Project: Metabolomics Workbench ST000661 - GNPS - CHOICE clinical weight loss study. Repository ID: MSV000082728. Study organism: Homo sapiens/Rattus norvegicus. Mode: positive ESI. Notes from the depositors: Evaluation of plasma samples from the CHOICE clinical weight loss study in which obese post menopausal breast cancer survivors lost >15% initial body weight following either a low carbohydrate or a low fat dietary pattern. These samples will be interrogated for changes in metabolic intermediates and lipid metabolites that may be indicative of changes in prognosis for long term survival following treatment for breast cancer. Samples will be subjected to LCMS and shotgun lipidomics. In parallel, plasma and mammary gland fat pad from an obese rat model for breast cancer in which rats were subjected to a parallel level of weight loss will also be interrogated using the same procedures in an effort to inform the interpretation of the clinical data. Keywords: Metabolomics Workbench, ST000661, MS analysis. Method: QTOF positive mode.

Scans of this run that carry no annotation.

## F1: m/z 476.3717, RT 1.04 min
mass/charge:
109.100 145.106 165.129 195.039 255.214 269.191 277.195 423.319 423.334 441.337 459.276 459.345
Abundance:
9 3 4 22 27 28 42 100 93 47 21 63

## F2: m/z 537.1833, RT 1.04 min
mass/charge:
116.970 134.979 152.991 195.035 479.201 481.198 537.180
Abundance:
11 5 4 100 4 5 11

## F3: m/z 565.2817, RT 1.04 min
mass/charge:
59.064 116.968 195.035 268.949 295.003 310.998 329.007 353.041 371.055 509.205 565.280
Abundance:
3 4 31 3 2 5 16 2 100 3 42

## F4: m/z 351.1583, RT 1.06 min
mass/charge:
133.029 149.022 193.065 202.075 203.080 221.097 231.078 231.093 232.984 233.059 259.076 277.086 279.834 295.099 351.160
Abundance:
8 2 60 4 7 4 6 4 3 14 22 100 4 17 22

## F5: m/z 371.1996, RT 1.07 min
mass/charge:
59.064 114.953 116.968 134.980 152.987 175.016 184.856 195.035 231.079 232.982 259.073 268.263 268.950 310.998 315.135 329.007 353.050 371.199
Abundance:
5 4 54 7 5 20 7 100 5 6 6 6 6 14 37 30 8 43

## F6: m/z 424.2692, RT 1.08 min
mass/charge:
116.972 127.087 149.024 167.036 175.013 195.033 230.248 256.995 295.036 351.097 357.013 364.121 383.085 383.145 407.161 424.266
Abundance:
5 5 17 8 22 41 68 3 22 100 8 12 4 16 88 22

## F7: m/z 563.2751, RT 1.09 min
mass/charge:
59.063 195.034 311.005 327.002 369.042 371.044 441.132 443.057 451.174 501.250 503.137 545.136 563.281
Abundance:
16 12 8 7 14 13 6 6 4 8 10 2 100

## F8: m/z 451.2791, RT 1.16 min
mass/charge:
59.062 116.969 175.016 195.039 214.952 219.171 304.865 313.118 321.032 331.130 377.089 390.967 390.980 391.149 395.099 433.267 433.299 451.279
Abundance:
33 12 11 41 32 16 24 10 10 90 27 11 70 22 100 11 11 89

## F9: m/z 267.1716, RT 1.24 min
mass/charge:
57.070 80.974 98.985 99.079 122.062 155.044 164.955 184.107 211.110 225.134 250.125 267.173
Abundance:
4 5 100 3 4 36 4 5 25 6 3 44

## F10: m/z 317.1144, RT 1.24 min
mass/charge:
98.983 121.044 149.026 256.969 317.115
Abundance:
21 3 38 100 47

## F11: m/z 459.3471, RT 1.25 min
mass/charge:
84.081 121.062 159.112 177.126 177.131 215.144 269.190 269.205 270.230 285.186 301.139 373.006 405.307 405.321 405.342 423.322 441.341 459.343
Abundance:
4 6 3 13 4 6 2 5 7 2 12 3 4 9 6 67 13 100

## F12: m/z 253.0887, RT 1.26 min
mass/charge:
59.064 88.936 114.954 116.968 134.980 152.988 195.035 253.090
Abundance:
42 2 2 75 6 2 100 9

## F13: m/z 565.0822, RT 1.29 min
mass/charge:
116.968 195.035 268.946 310.998 329.006 371.055 565.081
Abundance:
3 23 3 5 14 100 10

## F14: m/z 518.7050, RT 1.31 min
mass/charge:
104.105 184.071 184.078 421.354 459.242 474.447
Abundance:
18 100 32 36 38 13

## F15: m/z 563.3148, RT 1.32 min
mass/charge:
86.098 104.108 162.947 184.074 240.100 343.194 361.277 383.178 399.222 463.186 479.186 523.208 526.255 526.332 533.776 544.327 559.145 563.314
Abundance:
2 8 1 3 4 5 1 1 1 1 9 2 2 11 5 2 1 100

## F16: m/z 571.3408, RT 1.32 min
mass/charge:
86.097 86.103 104.109 105.114 106.111 184.073 185.077 186.079 187.082 511.083 526.327 553.338 569.547 571.347
Abundance:
1 1 3 3 1 16 7 5 2 1 1 15 1 100

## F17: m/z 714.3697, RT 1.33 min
mass/charge:
184.073 502.326 520.339 714.368
Abundance:
14 5 100 17

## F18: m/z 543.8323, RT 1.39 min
mass/charge:
104.109 125.002 166.067 181.028 184.074 184.096 240.101 337.279 443.264 483.242 484.252 502.329 526.326 543.830
Abundance:
9 13 4 3 100 2 2 8 2 7 18 4 47 24

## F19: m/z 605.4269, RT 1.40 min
mass/charge:
71.076 86.099 104.111 184.070 185.081 217.014 453.337 507.249 534.343 534.365 545.304 546.337 546.370 547.346 574.299 575.302 575.331 605.430
Abundance:
1 16 3 1 2 2 4 7 10 2 1 5 4 44 4 8 6 100

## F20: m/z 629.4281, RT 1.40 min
mass/charge:
71.075 86.098 104.108 104.117 148.088 198.084 532.307 558.352 571.334 629.428
Abundance:
2 20 2 1 1 3 2 15 1 100

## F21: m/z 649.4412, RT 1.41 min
mass/charge:
104.109 105.112 106.112 184.073 486.217 507.254 508.246 533.279 545.215 546.192 546.220 552.320 567.305 567.329 589.304 631.166 631.400 649.445
Abundance:
13 2 1 2 6 1 2 1 1 1 1 9 1 10 6 1 3 100

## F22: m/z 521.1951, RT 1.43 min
mass/charge:
86.099 104.107 105.111 125.000 166.061 184.073 185.077 258.109 338.278 502.325 503.331
Abundance:
5 22 6 8 2 100 22 2 3 6 34

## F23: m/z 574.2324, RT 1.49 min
mass/charge:
83.050 135.020 176.011 184.070 204.042 211.050 222.050 228.038 274.088 304.093 322.018 322.109 323.177 338.054 353.184 368.066 518.161 574.232
Abundance:
2 3 13 1 11 2 1 2 2 2 1 1 2 1 1 25 1 100

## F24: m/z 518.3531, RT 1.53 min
mass/charge:
86.098 146.982 257.248 313.274 459.248 516.690
Abundance:
3 33 2 43 100 3

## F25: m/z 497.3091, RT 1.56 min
mass/charge:
86.098 125.000 184.074 185.076 479.331
Abundance:
2 5 100 31 8

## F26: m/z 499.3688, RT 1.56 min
mass/charge:
60.084 87.105 124.998 126.000 127.006 184.074 185.077 186.078 187.081 195.036 327.279 366.032 481.332 497.336 497.785
Abundance:
4 5 6 2 6 100 65 47 21 2 3 3 7 6 4

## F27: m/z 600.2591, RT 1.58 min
mass/charge:
59.066 459.255 499.321 518.322 559.164 559.184 559.198 600.263
Abundance:
29 3 5 23 6 5 2 100

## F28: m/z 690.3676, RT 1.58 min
mass/charge:
184.073 478.327 496.340 630.196 690.366
Abundance:
34 3 100 6 19

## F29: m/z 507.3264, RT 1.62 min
mass/charge:
86.100 104.108 184.073 195.039 313.273 330.034 335.045 342.187 403.212 425.153 447.160 459.244 462.281 478.331 489.341 496.339 505.716 507.326
Abundance:
3 14 9 3 6 3 3 4 3 4 4 9 8 20 3 6 3 100

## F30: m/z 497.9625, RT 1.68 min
mass/charge:
86.099 87.101 104.108 105.111 125.001 166.065 184.074 185.077 258.112 314.277 420.259 479.332 480.330 495.757 495.779
Abundance:
7 3 20 6 12 5 100 35 5 7 3 50 4 2 2

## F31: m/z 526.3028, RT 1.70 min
mass/charge:
104.109 104.118 126.091 162.948 186.086 203.008 206.053 262.084 313.268 370.169 406.793 419.199 459.255 474.757 478.254 478.271 526.305
Abundance:
18 2 2 6 4 11 3 6 5 3 1 12 3 6 1 4 100

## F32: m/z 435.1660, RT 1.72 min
mass/charge:
83.053 117.009 117.019 147.021 165.027 165.042 183.042 229.002 379.101 435.169
Abundance:
1 4 5 2 11 3 28 38 11 100

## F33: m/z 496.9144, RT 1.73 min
mass/charge:
86.100 104.109 125.001 166.063 184.074 258.109 313.274 419.259 478.329 479.331 494.776
Abundance:
7 22 12 4 100 3 6 2 36 3 4

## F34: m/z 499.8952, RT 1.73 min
mass/charge:
86.098 105.112 125.002 184.076 185.075 185.090 186.080 481.334
Abundance:
15 17 48 100 33 7 55 94

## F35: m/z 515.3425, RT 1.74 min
mass/charge:
86.099 104.108 162.947 184.073 236.983 240.100 260.925 286.935 296.059 313.274 316.952 419.186 419.256 431.187 475.212 478.261 478.326 485.778
Abundance:
11 81 24 18 8 16 7 9 7 30 13 15 13 33 9 20 100 46

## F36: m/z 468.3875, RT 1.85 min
mass/charge:
89.065 133.105 221.154 283.179 390.307 451.367 468.392
Abundance:
6 3 10 7 5 100 73

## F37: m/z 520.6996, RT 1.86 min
mass/charge:
86.096 98.986 104.110 125.002 166.063 184.074 337.267 386.348 460.263 461.252 502.334
Abundance:
6 2 22 15 7 100 4 2 10 18 41

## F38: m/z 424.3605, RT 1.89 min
mass/charge:
89.059 133.088 149.017 149.031 155.008 177.115 230.245 239.148 257.246 407.244 407.338 410.702 424.363
Abundance:
4 6 2 7 6 6 2 22 5 14 100 4 67

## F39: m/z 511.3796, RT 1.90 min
mass/charge:
86.098 104.109 124.999 184.073 185.075 493.349
Abundance:
2 3 4 100 26 7

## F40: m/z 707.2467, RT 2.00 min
mass/charge:
217.017 232.980 324.905 427.013 445.022 457.150 513.214 707.247
Abundance:
9 3 4 38 4 100 53 90

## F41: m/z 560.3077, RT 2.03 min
mass/charge:
104.107 125.000 163.015 165.038 166.063 184.074 258.117 327.289 354.043 420.247 433.287 492.339 492.360 501.239 504.310 560.312
Abundance:
8 13 4 2 6 59 2 11 5 4 2 7 5 19 7 100

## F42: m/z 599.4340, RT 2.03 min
mass/charge:
104.108 184.074 219.175 319.195 337.204 337.223 436.245 470.234 492.339 599.434
Abundance:
4 4 3 100 8 2 2 3 3 50

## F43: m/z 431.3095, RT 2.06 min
mass/charge:
116.968 134.979 195.036 237.082 431.310
Abundance:
31 3 77 100 74

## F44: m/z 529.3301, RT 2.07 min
mass/charge:
104.108 136.930 162.946 236.984 240.100 309.213 316.949 327.289 433.210 433.274 445.204 473.135 492.278 492.344 499.797 499.824 527.679 529.329
Abundance:
12 1 3 2 3 1 1 4 4 1 3 5 5 12 5 1 3 100

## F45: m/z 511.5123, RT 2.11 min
mass/charge:
86.098 104.108 105.111 125.000 184.073 185.076 258.110 328.293 434.276 493.348 509.742
Abundance:
5 23 7 7 100 30 3 6 2 48 6

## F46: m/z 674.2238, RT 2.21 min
mass/charge:
557.166 614.185 616.176 674.227
Abundance:
4 22 100 21

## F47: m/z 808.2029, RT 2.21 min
mass/charge:
487.278 546.350 555.168 612.231 614.180 616.177 748.284 808.212
Abundance:
4 15 3 2 92 9 2 100

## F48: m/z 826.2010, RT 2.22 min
mass/charge:
546.355 573.159 614.162 616.178 632.172 808.181 826.200
Abundance:
5 2 7 6 94 3 100

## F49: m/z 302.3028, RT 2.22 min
mass/charge:
60.046 86.099 95.084 97.106 109.104 124.998 162.944 183.154 184.072 192.955 200.973 240.100 254.280 267.200 281.694 284.293 284.315 302.307
Abundance:
16 7 6 15 6 3 6 4 46 13 13 76 5 20 10 41 5 100

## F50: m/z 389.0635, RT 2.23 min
mass/charge:
116.968 134.979 152.988 195.036 371.053 389.067
Abundance:
33 5 3 100 16 5

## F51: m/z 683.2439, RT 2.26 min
mass/charge:
104.107 116.968 146.983 195.036 232.982 324.907 427.012 445.019 447.225 487.279 546.357 547.362 554.327 554.841 562.310 563.325 661.215 683.249
Abundance:
4 8 4 100 6 4 44 2 6 9 20 10 8 20 4 4 5 91

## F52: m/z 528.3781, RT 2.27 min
mass/charge:
59.067 104.105 125.000 184.072 185.075 186.079 187.081 188.079 458.150 469.262 487.036 487.227 487.331 528.380
Abundance:
5 2 5 44 36 63 16 8 13 23 3 13 10 100

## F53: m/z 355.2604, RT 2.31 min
mass/charge:
245.225 263.236 295.194 296.198 313.204 337.276
Abundance:
6 10 100 7 11 11

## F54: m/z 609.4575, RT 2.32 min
mass/charge:
86.097 86.107 104.108 184.073 232.984 293.013 295.193 415.210 489.221 507.215 538.377 549.248 549.292 549.363 609.461
Abundance:
9 4 3 5 14 3 2 40 100 3 11 9 5 5 85

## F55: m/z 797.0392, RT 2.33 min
mass/charge:
86.106 104.107 184.072 341.306 445.135 487.270 490.320 506.356 513.809 524.372 535.351 546.356 546.379 603.017 603.032 626.312 785.422 797.039
Abundance:
1 3 6 1 1 2 4 3 1 11 7 8 2 1 1 2 1 100

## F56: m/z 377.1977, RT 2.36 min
mass/charge:
295.194 313.208 336.219 377.199
Abundance:
100 12 10 5

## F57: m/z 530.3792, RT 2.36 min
mass/charge:
104.108 131.009 148.889 161.018 232.982 250.996 341.303 347.313 427.277 471.306 489.222 507.234 530.378
Abundance:
3 1 1 2 9 1 10 3 3 41 35 1 100

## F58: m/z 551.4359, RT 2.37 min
mass/charge:
104.108 124.999 184.072 185.077 232.982 295.194 313.207 431.109 491.225 492.295 506.356 509.239 510.183 521.262 522.257 533.300 533.375 551.428
Abundance:
5 12 100 32 4 70 8 15 21 6 20 7 4 6 9 4 7 42

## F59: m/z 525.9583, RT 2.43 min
mass/charge:
86.099 104.109 105.112 125.001 166.063 184.073 185.076 258.111 342.310 448.291 507.364 508.366 523.713
Abundance:
6 21 5 11 3 100 30 2 6 3 45 3 5

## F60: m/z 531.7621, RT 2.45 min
mass/charge:
104.113 105.119 131.008 161.018 342.310 428.278 471.298 471.308 472.308 472.357
Abundance:
17 6 3 6 6 19 4 34 100 2
